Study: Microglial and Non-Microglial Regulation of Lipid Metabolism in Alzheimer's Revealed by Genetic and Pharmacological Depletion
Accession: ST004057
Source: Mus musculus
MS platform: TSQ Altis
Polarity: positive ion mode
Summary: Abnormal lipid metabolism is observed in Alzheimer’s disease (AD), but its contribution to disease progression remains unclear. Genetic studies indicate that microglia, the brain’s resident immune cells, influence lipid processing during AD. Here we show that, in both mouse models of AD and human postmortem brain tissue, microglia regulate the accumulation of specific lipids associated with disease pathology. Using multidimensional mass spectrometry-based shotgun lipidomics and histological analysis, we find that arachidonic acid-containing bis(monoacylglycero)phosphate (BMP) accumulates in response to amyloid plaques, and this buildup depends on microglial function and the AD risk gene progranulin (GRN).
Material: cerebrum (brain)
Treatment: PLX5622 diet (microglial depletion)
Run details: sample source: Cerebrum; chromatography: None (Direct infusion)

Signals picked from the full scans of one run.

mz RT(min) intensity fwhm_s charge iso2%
953.8 0.96 1.8e5 11 - -
938.2 0.96 1.8e5 18 - -
657.9 0.96 1.6e5 7 - -
895.3 0.98 2.8e5 6 - -
728.1 0.98 2.7e5 3 - -
884.4 0.98 2.5e5 13 - -
860.9 0.98 2.4e5 7 - -
992.0 0.98 1.6e5 7 - -
688.2 0.99 2.8e5 18 - -
971.0 0.99 2.5e5 5 - -
711.9 0.99 2.5e5 10 - -
689.9 0.99 2.4e5 18 - -
666.7 0.99 2.2e5 13 - -
603.8 0.99 1.5e5 9 - -
988.8 1.00 2.1e5 10 - -
714.7 1.00 2.0e5 11 - -
935.8 1.00 1.8e5 6 - -
620.6 1.00 1.4e5 9 - -
601.0 1.02 2.7e5 7 - -
888.4 1.02 2.7e5 33 - -
720.6 1.02 2.4e5 10 - -
907.0 1.02 2.2e5 11 1 -
981.7 1.02 2.2e5 16 - -
983.6 1.02 2.0e5 24 - -
926.8 1.02 2.0e5 7 - -
999.4 1.02 1.9e5 6 - -
977.1 1.02 1.5e5 11 - -
974.1 1.03 1.8e5 14 - -
933.1 1.03 1.8e5 22 - -
954.3 1.03 1.7e5 20 - -
618.7 1.03 1.7e5 8 - -
745.7 1.04 4.4e5 8 - -
986.2 1.04 2.2e5 47 - -
952.6 1.04 2.1e5 29 - -
960.5 1.04 2.0e5 36 - -
886.9 1.04 2.0e5 5 - -
941.3 1.04 1.9e5 16 - -
962.7 1.04 1.9e5 31 - -
955.2 1.04 1.8e5 22 - -
612.8 1.04 1.4e5 5 - -
662.0 1.04 1.3e5 6 - -
672.7 1.06 4.9e5 5 - -
983.9 1.06 2.3e5 10 - -
883.1 1.06 2.2e5 10 1 -
954.7 1.06 2.2e5 27 - -
950.2 1.06 2.2e5 24 - -
943.0 1.06 2.0e5 27 - -
922.9 1.06 1.9e5 11 - -
989.3 1.06 1.9e5 27 1 -
617.9 1.06 1.5e5 6 - -
919.6 1.07 2.2e5 34 - -
917.1 1.07 1.9e5 15 - -
642.1 1.07 1.4e5 15 - -
976.3 1.08 2.1e5 10 - -
643.6 1.08 2.0e5 21 - -
963.8 1.08 2.0e5 57 - -
666.0 1.08 1.4e5 9 - -
867.5 1.10 2.1e5 10 - -
939.0 1.10 1.9e5 18 - -
889.7 1.10 1.9e5 12 - -
960.0 1.10 1.8e5 30 - -
641.5 1.10 1.7e5 47 - -
685.7 1.10 1.6e5 18 - -
620.2 1.10 1.2e5 10 - -
890.2 1.11 2.6e5 20 - -
941.7 1.11 2.5e5 18 - -
964.8 1.11 2.0e5 42 - -
974.3 1.11 1.7e5 6 - -
715.1 1.11 1.1e5 10 - -
628.1 1.11 1.0e5 4 - -
895.7 1.12 3.1e5 10 - -
894.6 1.12 2.6e5 15 - -
906.5 1.12 2.2e5 15 - -
968.1 1.12 1.9e5 9 - -
985.8 1.12 1.5e5 3 - -
678.9 1.12 1.4e5 8 - -
614.2 1.12 1.4e5 10 - -
956.8 1.14 2.4e5 6 1 -
962.2 1.14 2.3e5 41 - -
990.1 1.14 2.2e5 25 - -
950.7 1.14 2.1e5 22 - -
924.4 1.14 2.1e5 38 - -
910.3 1.14 1.9e5 5 - -
890.6 1.14 1.8e5 6 - -
601.7 1.15 2.8e5 14 - -
956.0 1.15 2.5e5 9 - -
904.8 1.15 2.3e5 18 - -
611.2 1.15 2.1e5 6 - -
915.3 1.15 1.9e5 6 - -
664.9 1.15 1.5e5 9 - -
642.8 1.15 9.5e4 9 - -
652.9 1.16 2.1e5 7 - -
603.1 1.16 1.6e5 25 - -
963.7 1.16 1.6e5 5 - -
729.5 1.18 4.0e5 29 - -
926.4 1.18 2.2e5 28 - -
952.9 1.18 1.8e5 10 - -
868.9 1.18 1.8e5 10 - -
665.3 1.18 1.3e5 9 - -
824.2 1.19 4.0e5 7 - -
733.0 1.19 3.5e5 4 - -
968.5 1.19 2.2e5 6 - -
932.8 1.19 2.1e5 38 - -
972.8 1.19 1.8e5 24 - -
614.8 1.19 1.4e5 25 - -
607.9 1.19 1.0e5 6 - -
690.6 1.20 2.9e5 30 - -
973.9 1.20 2.2e5 38 - -
646.7 1.20 2.1e5 8 - -
943.6 1.20 2.1e5 26 - -
656.5 1.20 1.7e5 19 - -
898.1 1.22 3.7e5 5 - -
715.8 1.22 2.1e5 18 - -
866.1 1.22 2.0e5 6 - -
935.1 1.22 1.8e5 22 - -
649.5 1.22 1.6e5 10 - -
663.7 1.22 1.1e5 6 - -
872.5 1.23 2.8e5 22 - -
920.6 1.23 2.3e5 24 1 -
939.8 1.23 2.2e5 34 - -
892.7 1.23 2.1e5 13 - -
918.6 1.23 2.1e5 18 - -
619.1 1.23 2.1e5 9 - -
989.4 1.23 2.0e5 16 - -
931.2 1.23 1.9e5 53 - -
605.8 1.23 1.5e5 16 - -
729.1 1.24 2.6e5 10 - -
617.4 1.24 1.9e5 44 - -
884.2 1.24 1.6e5 6 - -
614.2 1.24 9.2e4 5 - -
894.0 1.26 2.3e5 22 - -
948.1 1.26 2.0e5 13 - -
958.2 1.26 1.9e5 6 - -
906.2 1.26 1.6e5 7 - -
952.1 1.26 1.4e5 9 - -
936.6 1.27 2.2e5 23 - -
875.9 1.27 2.2e5 8 - -
659.2 1.27 1.5e5 28 - -
639.6 1.27 1.4e5 17 - -
617.8 1.27 1.2e5 8 - -
827.0 1.28 3.1e5 10 - -
718.0 1.28 2.9e5 18 - -
970.1 1.28 2.7e5 20 - -
980.3 1.28 2.2e5 15 - -
882.0 1.28 2.1e5 35 - -
877.2 1.28 2.1e5 9 - -
993.6 1.28 1.9e5 47 - -
893.2 1.28 1.6e5 14 - -
895.9 1.30 2.9e5 19 - -
718.8 1.30 2.8e5 26 - -
969.0 1.30 2.5e5 30 - -
942.5 1.30 2.3e5 30 - -
984.8 1.30 2.1e5 28 - -
946.5 1.30 1.9e5 7 - -
948.7 1.30 1.9e5 16 - -
613.5 1.30 1.8e5 8 - -
657.5 1.30 1.8e5 33 - -
686.7 1.30 1.8e5 13 - -
929.1 1.30 1.8e5 7 - -
635.5 1.30 1.6e5 18 - -
927.3 1.30 1.6e5 14 - -
609.9 1.30 1.5e5 16 - -
718.5 1.31 3.3e5 28 - -
852.9 1.31 3.0e5 7 - -
866.5 1.31 3.0e5 22 - -
972.5 1.31 2.1e5 9 - -
647.7 1.31 2.1e5 37 - -
978.7 1.31 1.9e5 34 - -
637.0 1.31 1.7e5 14 - -
671.0 1.31 1.4e5 12 - -
825.1 1.32 3.2e5 8 - -
958.6 1.32 2.1e5 10 - -
666.3 1.32 1.4e5 13 - -
640.3 1.32 1.4e5 21 - -
608.3 1.32 1.1e5 16 - -
956.4 1.34 2.0e5 27 - -
998.0 1.34 1.8e5 55 - -
910.0 1.34 1.8e5 18 - -
636.1 1.34 1.3e5 4 - -
711.9 1.35 3.1e5 17 - -
869.7 1.35 2.9e5 21 - -
929.9 1.35 2.2e5 23 - -
669.1 1.35 2.1e5 3 - -
890.0 1.35 2.0e5 10 - -
892.4 1.35 2.0e5 9 - -
603.9 1.35 1.9e5 6 - -
951.1 1.35 1.7e5 10 - -
686.3 1.35 1.6e5 23 - -
616.3 1.35 1.6e5 25 - -
657.0 1.35 1.4e5 10 - -
619.6 1.35 1.3e5 10 - -
934.1 1.36 2.1e5 18 - -
917.1 1.36 1.9e5 14 - -
992.1 1.36 1.8e5 21 - -
967.8 1.36 1.8e5 14 - -
950.2 1.36 1.8e5 12 - -
965.3 1.36 1.7e5 14 - -
640.6 1.36 1.4e5 41 - -
612.5 1.36 1.4e5 24 - -
902.0 1.38 2.1e5 9 - -
972.7 1.38 2.0e5 11 - -
979.6 1.38 2.0e5 33 - -
639.3 1.38 2.0e5 7 - -
904.5 1.38 1.9e5 13 - -
943.2 1.38 1.8e5 16 - -
995.0 1.38 1.7e5 5 - -
665.7 1.38 1.4e5 20 - -
659.9 1.38 1.4e5 11 - -
617.9 1.38 9.8e4 8 - -
667.1 1.39 1.8e5 13 - -
927.0 1.39 1.7e5 10 - -
634.6 1.39 1.4e5 14 - -
977.6 1.40 1.9e5 9 - -
982.1 1.40 1.9e5 22 - -
922.2 1.40 1.7e5 22 - -
619.3 1.40 1.5e5 3 - -
823.1 1.42 4.8e5 3 - -
870.1 1.42 2.7e5 13 - -
991.6 1.42 2.2e5 34 - -
891.2 1.42 2.2e5 5 1 -
937.0 1.42 1.9e5 26 - -
993.1 1.42 1.6e5 11 - -
617.0 1.42 1.5e5 14 - -
687.1 1.43 2.4e5 32 - -
944.0 1.43 2.3e5 29 - -
953.2 1.43 2.1e5 12 - -
933.1 1.43 2.1e5 4 - -
908.5 1.43 2.1e5 18 - -
920.1 1.43 1.9e5 8 - -
965.4 1.43 1.8e5 6 - -
961.8 1.43 1.8e5 14 - -
627.5 1.43 1.6e5 8 - -
749.0 1.44 8.9e5 10 - -
893.6 1.44 2.3e5 42 - -
955.6 1.44 2.2e5 18 - -
892.8 1.44 2.1e5 9 - -
602.5 1.44 2.0e5 6 - -
912.0 1.44 2.0e5 6 - -
917.9 1.44 2.0e5 19 - -
975.7 1.44 1.9e5 7 - -
981.6 1.44 1.9e5 52 - -
944.4 1.44 1.8e5 10 - -
658.5 1.44 1.6e5 23 - -
649.9 1.44 1.6e5 10 - -
714.0 1.44 1.6e5 10 - -
642.3 1.44 1.4e5 13 - -
611.7 1.44 1.2e5 27 - -
644.9 1.44 1.1e5 7 - -
914.3 1.46 2.2e5 12 - -
639.5 1.46 1.6e5 7 - -
638.4 1.46 1.6e5 10 - -
685.0 1.46 1.1e5 7 - -
750.6 1.47 1.0e6 21 - -
883.0 1.47 2.2e5 14 - -
601.0 1.47 1.9e5 10 - -
863.4 1.47 1.9e5 10 - -
872.7 1.48 2.3e5 18 - -
621.0 1.48 2.0e5 11 - -
671.3 1.48 1.8e5 14 - -
936.1 1.48 1.6e5 13 - -
929.0 1.48 1.6e5 7 - -
622.7 1.48 1.3e5 6 - -
721.6 1.50 2.8e5 11 - -
958.9 1.50 2.3e5 70 - -
938.0 1.50 1.9e5 32 - -
978.6 1.50 1.8e5 8 - -
976.2 1.50 1.7e5 21 - -
988.7 1.50 1.7e5 7 - -
949.1 1.50 1.7e5 23 - -
638.8 1.50 1.3e5 10 - -
913.1 1.51 2.0e5 6 - -
983.3 1.51 1.8e5 6 - -
614.7 1.51 1.2e5 5 - -
867.3 1.52 2.3e5 8 - -
890.8 1.52 2.0e5 35 - -
618.3 1.52 1.6e5 26 - -
904.1 1.52 1.6e5 16 - -
634.2 1.52 1.5e5 17 - -
897.8 1.54 3.2e5 10 - -
878.5 1.54 2.7e5 25 - -
964.3 1.54 2.1e5 9 1 -
973.3 1.54 1.9e5 24 - -
955.2 1.54 1.8e5 14 - -
667.9 1.54 1.8e5 6 - -
619.1 1.54 1.7e5 31 - -
649.6 1.54 1.6e5 26 - -
686.6 1.54 1.4e5 5 - -
608.6 1.54 1.2e5 12 - -
661.8 1.54 1.1e5 7 - -
831.1 1.55 2.4e5 6 - -
942.7 1.55 2.2e5 14 - -
935.6 1.55 2.1e5 16 - -
991.2 1.55 2.1e5 17 1 -
966.9 1.55 2.0e5 10 - -
606.5 1.55 1.5e5 30 - -
873.0 1.56 2.2e5 10 1 -
928.0 1.56 2.1e5 47 - -
639.2 1.56 1.8e5 18 - -
869.1 1.56 1.8e5 15 - -
634.3 1.56 1.3e5 27 - -
624.9 1.56 1.3e5 10 - -
875.9 1.58 2.1e5 13 - -
604.0 1.58 2.0e5 12 - -
946.4 1.58 1.9e5 28 - -
604.9 1.58 1.8e5 17 - -
626.0 1.58 1.3e5 20 - -
628.2 1.58 1.2e5 30 - -
746.3 1.59 1.0e6 22 - -
954.1 1.59 1.9e5 22 - -
663.5 1.59 1.7e5 29 - -
662.7 1.59 1.5e5 10 - -
690.7 1.60 2.1e5 13 - -
602.7 1.60 1.7e5 9 - -
635.5 1.60 1.4e5 10 - -
685.3 1.60 1.4e5 5 - -
620.1 1.60 1.3e5 25 - -
896.7 1.62 3.2e5 16 - -
951.1 1.62 2.2e5 10 - -
965.5 1.62 2.1e5 6 - -
971.5 1.62 2.1e5 31 - -
657.4 1.62 2.0e5 14 - -
925.2 1.62 1.9e5 16 - -
994.6 1.62 1.9e5 47 - -
923.1 1.62 1.7e5 12 - -
906.2 1.62 1.6e5 16 - -
601.8 1.62 1.5e5 10 - -
829.6 1.63 4.8e5 34 - -
899.0 1.63 3.7e5 6 - -
852.9 1.63 2.8e5 6 - -
884.8 1.63 2.4e5 18 - -
934.9 1.63 2.1e5 15 - -
997.0 1.63 2.1e5 14 - -
944.9 1.63 2.0e5 24 - -
989.6 1.63 1.9e5 28 - -
993.2 1.63 1.6e5 14 - -
857.8 1.64 2.9e5 7 - -
888.6 1.64 2.4e5 50 - -
944.6 1.64 2.2e5 24 - -
641.7 1.64 1.9e5 14 - -
978.2 1.64 1.9e5 19 - -
677.9 1.64 1.7e5 21 - -
715.1 1.64 1.6e5 7 - -
968.9 1.66 2.4e5 7 - -
979.9 1.66 2.3e5 30 - -
916.4 1.66 2.0e5 6 - -
975.7 1.66 1.9e5 14 - -
883.1 1.66 1.8e5 8 - -
647.2 1.66 1.8e5 20 - -
925.8 1.66 1.8e5 22 - -
895.8 1.66 1.6e5 4 - -
902.8 1.67 2.6e5 6 - -
885.9 1.67 2.3e5 38 - -
881.1 1.67 2.3e5 31 1 -
941.9 1.67 2.2e5 10 - -
714.7 1.67 2.0e5 7 - -
948.1 1.67 1.9e5 23 - -
613.3 1.67 1.9e5 11 - -
994.1 1.67 1.7e5 6 - -
655.7 1.67 1.7e5 9 - -
650.1 1.67 9.9e4 6 - -
952.3 1.68 2.3e5 28 - -
939.0 1.68 2.0e5 21 - -
964.0 1.68 2.0e5 14 - -
903.2 1.68 2.0e5 13 - -
932.4 1.68 1.8e5 18 - -
611.1 1.68 1.5e5 10 - -
666.6 1.68 1.3e5 21 - -
822.6 1.70 9.5e5 59 - -
935.9 1.70 2.0e5 6 - -
619.6 1.70 1.1e5 10 - -
687.2 1.71 2.3e5 16 - -
600.9 1.71 2.0e5 8 - -
630.1 1.71 1.3e5 6 - -
891.5 1.72 2.0e5 47 - -
688.6 1.74 3.0e5 30 - -
877.3 1.74 2.2e5 17 - -
911.2 1.74 1.9e5 5 - -
621.9 1.74 1.2e5 9 - -
827.2 1.75 3.1e5 6 - -
721.1 1.75 2.7e5 6 - -
923.6 1.75 2.1e5 35 - -
677.5 1.75 2.0e5 14 - -
876.0 1.75 1.4e5 6 - -
622.7 1.75 1.3e5 10 - -
863.2 1.76 1.7e5 7 - -
657.0 1.76 1.3e5 6 - -
729.0 1.78 2.5e5 11 - -
892.3 1.78 2.3e5 6 - -
880.8 1.78 2.1e5 8 - -
960.4 1.78 1.8e5 14 - -
955.0 1.78 1.4e5 10 - -
936.5 1.79 1.9e5 27 - -
984.3 1.79 1.8e5 23 - -
678.9 1.79 1.5e5 7 - -
991.0 1.79 1.5e5 3 - -
639.7 1.79 1.4e5 23 - -
610.8 1.79 1.1e5 5 - -
912.7 1.80 2.3e5 9 - -
991.7 1.80 1.9e5 6 - -
973.2 1.80 1.8e5 8 - -
